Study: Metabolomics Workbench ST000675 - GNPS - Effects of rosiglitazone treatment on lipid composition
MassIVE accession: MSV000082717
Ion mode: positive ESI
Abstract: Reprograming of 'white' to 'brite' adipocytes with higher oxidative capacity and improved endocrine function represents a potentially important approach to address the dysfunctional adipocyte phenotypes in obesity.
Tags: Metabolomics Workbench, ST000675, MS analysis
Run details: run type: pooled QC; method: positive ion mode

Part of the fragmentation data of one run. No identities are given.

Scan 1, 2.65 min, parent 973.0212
525.1792 24
581.2424 160
582.2438 58
637.3047 999
638.3082 423
654.3314 241
655.3351 101

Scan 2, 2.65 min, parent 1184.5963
119.0846 30
307.1160 20
397.1982 45
411.1792 26
531.2734 999
548.2970 64
637.3032 156
654.3387 33
1184.6038 464

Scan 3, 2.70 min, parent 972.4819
335.1323 158
336.1273 99
581.2360 157
581.2518 190
637.3011 999
637.3261 461
654.3102 118
654.3388 270
655.3413 59
659.2909 197
868.3423 91
972.4709 539

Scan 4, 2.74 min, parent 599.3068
69.0464 165
119.0852 317
235.1483 48
263.1269 120
397.1958 185
401.2064 31
411.1754 56
457.1468 44
516.2885 31
531.2728 972
539.1978 56
539.3323 68
554.3534 24
562.4748 65
563.3589 86
581.4423 75
582.3496 25
599.3066 999

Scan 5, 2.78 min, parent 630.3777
100.1131 168
119.0849 118
133.0654 38
263.1286 53
307.1260 18
397.1947 38
397.2104 18
411.1808 40
527.2385 20
531.2758 595
630.3805 999

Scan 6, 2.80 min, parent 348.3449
88.1112 47
98.9841 209
109.1046 69
113.0617 343
174.9837 153
176.9953 206
220.0564 98
239.2299 26
252.9928 483
254.9791 26
254.9926 159
265.2032 54
313.2660 469
330.9990 999
331.2475 30
331.2769 522

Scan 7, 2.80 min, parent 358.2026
152.0640 55
165.0707 22
167.0824 22
226.0851 26
229.0328 39
256.9662 170
298.2760 52
313.1305 23
341.0931 999
358.1992 73

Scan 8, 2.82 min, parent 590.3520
59.0635 999
60.0645 101
119.0860 153
397.2014 40
435.1778 226
528.2444 194
531.2752 791
546.1374 112
573.4562 87

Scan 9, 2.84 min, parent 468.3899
283.1712 101
296.3243 207
405.3646 483
415.3502 489
425.3138 82
433.3604 999
450.3219 85
451.3618 510

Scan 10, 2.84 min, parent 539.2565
107.0444 19
159.0810 321
159.0922 46
175.0190 136
231.0799 229
253.1120 58
483.1984 100
520.3836 62
522.4323 83
539.2561 999

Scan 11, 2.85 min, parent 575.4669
119.0880 51
187.1519 43
213.1592 34
215.1492 69
291.2273 40
321.0221 161
335.1766 98
377.0812 30
377.0961 118
403.3666 47
417.3658 112
433.1542 999
433.3266 114
447.3492 108
521.4482 72
539.4299 91
557.4532 701
575.4587 412

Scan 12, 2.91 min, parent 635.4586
59.0645 23
97.0778 23
337.2132 42
355.2144 231
546.3570 8
553.2469 18
553.2629 54
618.1694 9
635.4586 999
